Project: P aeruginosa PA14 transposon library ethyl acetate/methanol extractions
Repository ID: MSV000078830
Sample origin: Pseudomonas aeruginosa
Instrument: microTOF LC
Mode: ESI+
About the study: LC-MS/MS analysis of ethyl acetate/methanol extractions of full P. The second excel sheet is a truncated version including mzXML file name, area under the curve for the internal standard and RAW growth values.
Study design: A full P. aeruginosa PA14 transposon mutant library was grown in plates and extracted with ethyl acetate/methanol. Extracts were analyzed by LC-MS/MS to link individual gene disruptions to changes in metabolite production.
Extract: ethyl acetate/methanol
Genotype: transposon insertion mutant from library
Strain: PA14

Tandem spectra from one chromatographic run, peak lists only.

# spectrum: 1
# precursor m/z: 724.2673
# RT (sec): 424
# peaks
685.446,100
683.245,31
686.446,27
685.237,14
684.240,12
687.448,5
359.050,3
399.082,3
686.244,3
415.108,3
495.267,2

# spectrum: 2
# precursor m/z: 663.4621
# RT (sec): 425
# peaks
495.266,100
439.206,53
551.330,49
383.142,32
552.333,23
607.391,23
496.272,20
327.077,12
384.147,10
440.208,9
608.395,8
553.320,3
363.175,2
307.102,2
497.283,2
498.271,2
609.385,2
441.212,2

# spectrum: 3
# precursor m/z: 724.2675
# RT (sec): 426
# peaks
685.439,100
686.445,23
683.236,18
685.239,6
684.238,5
686.243,3
667.197,2

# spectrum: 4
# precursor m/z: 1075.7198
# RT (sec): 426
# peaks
685.436,100
413.268,78
686.444,43
414.272,24
687.439,10
411.320,9
703.444,6
301.144,6
415.268,6
741.828,6
412.238,5
414.392,4
685.127,4
85.065,3
409.313,3
663.435,3
410.385,3
412.393,3
171.007,3
376.314,3
471.100,3
394.288,2

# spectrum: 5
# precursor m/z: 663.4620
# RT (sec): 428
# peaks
495.264,100
551.326,92
439.200,80
383.138,44
607.390,39
496.265,32
552.329,29
440.203,16
608.390,15
327.072,8
384.144,8
553.331,8
497.273,7
307.109,6
663.458,6
251.042,6
609.403,5
328.076,4
363.163,3
441.203,3
419.248,2
545.203,2

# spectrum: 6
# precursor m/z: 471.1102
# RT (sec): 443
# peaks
368.359,100
172.114,88
311.297,41
116.053,39
468.437,25
312.289,15
471.109,15
328.332,11
288.065,10
329.334,10
366.729,10
469.376,10
426.369,9
102.090,8
228.899,7
286.038,7
173.117,7
279.923,7
287.027,7
313.315,7
399.343,7
282.038,6

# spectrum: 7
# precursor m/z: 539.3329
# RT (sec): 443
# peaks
497.279,100
498.290,23
441.209,20
537.397,12
539.334,9
499.283,6
442.230,5
268.304,4
286.207,4
348.838,3
364.182,3
360.328,3
120.071,3
441.385,3
260.167,3
537.635,2
264.041,2
495.388,2

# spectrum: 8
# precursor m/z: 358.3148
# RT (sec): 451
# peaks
358.310,100
342.279,15
356.296,11
175.115,10
307.082,10
343.269,9
245.175,8
174.037,8
328.290,8

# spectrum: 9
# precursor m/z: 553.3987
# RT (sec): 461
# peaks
313.185,100
550.636,52
551.639,27
553.398,14
314.188,13
263.203,11
298.351,6
315.184,6
264.204,3

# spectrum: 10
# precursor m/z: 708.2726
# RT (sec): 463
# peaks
667.244,100
669.240,46
668.246,26
670.240,14
651.207,9
653.205,7
433.120,6
383.086,6
299.025,6
385.082,5
671.227,5
652.217,4
685.259,4
319.034,4
333.058,4
317.040,4
399.088,4
434.123,4
667.738,3
415.106,3
417.123,3
315.056,3

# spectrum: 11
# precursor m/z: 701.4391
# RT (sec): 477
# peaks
701.436,100
260.174,11
180.169,10
93.032,9
90.975,8
572.550,8
600.504,8
182.185,7
265.147,7
261.166,7
207.952,6
351.100,6

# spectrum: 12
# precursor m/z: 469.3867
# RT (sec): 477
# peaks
368.351,100
311.293,72
172.113,71
287.172,39
328.322,36
369.353,35
469.383,29
102.088,26
286.033,26
116.057,19
466.543,18
459.930,16
312.301,15
86.067,14
257.748,13
135.117,10
173.113,10
453.474,10
467.259,10
467.381,10
313.300,8
288.195,8

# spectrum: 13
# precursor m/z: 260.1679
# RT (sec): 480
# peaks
260.165,100
175.063,21
186.053,18
188.074,15
147.068,11
159.068,9
146.059,9
176.067,6
201.080,5
200.123,5
146.869,4
174.054,3
130.083,3
258.147,2

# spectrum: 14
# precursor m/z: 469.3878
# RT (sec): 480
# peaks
368.349,100
172.116,29
369.356,27
311.296,26
328.318,19
287.180,18
313.305,17
128.113,14
184.168,13
102.095,12
462.724,9
366.664,8
397.482,8
85.065,7
355.341,7
83.090,6
84.086,6
104.974,6
440.377,6
467.370,6
288.175,6
312.296,6

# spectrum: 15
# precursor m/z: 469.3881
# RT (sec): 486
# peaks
368.356,100
172.117,60
311.298,40
312.297,29
328.318,25
369.357,25
287.166,23
116.055,13
329.331,13
467.316,13
413.371,12
298.344,10
298.201,9
369.723,8
184.179,7
313.302,7
288.193,6
442.039,6
84.081,6
370.361,6
286.028,5
288.052,5

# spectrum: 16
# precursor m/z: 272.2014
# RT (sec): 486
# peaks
272.200,100
159.069,28
184.073,24
186.053,22
270.184,21
146.059,14
188.075,13
175.060,11
172.072,9
143.070,9
185.080,8
148.077,7
173.055,6
187.088,6

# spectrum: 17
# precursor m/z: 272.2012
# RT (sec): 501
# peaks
272.200,100
159.065,38
184.076,32
270.185,29
172.080,17
186.056,15
175.061,13
185.088,11
129.075,10
189.077,10
207.062,10
160.076,9
145.075,8
188.074,7
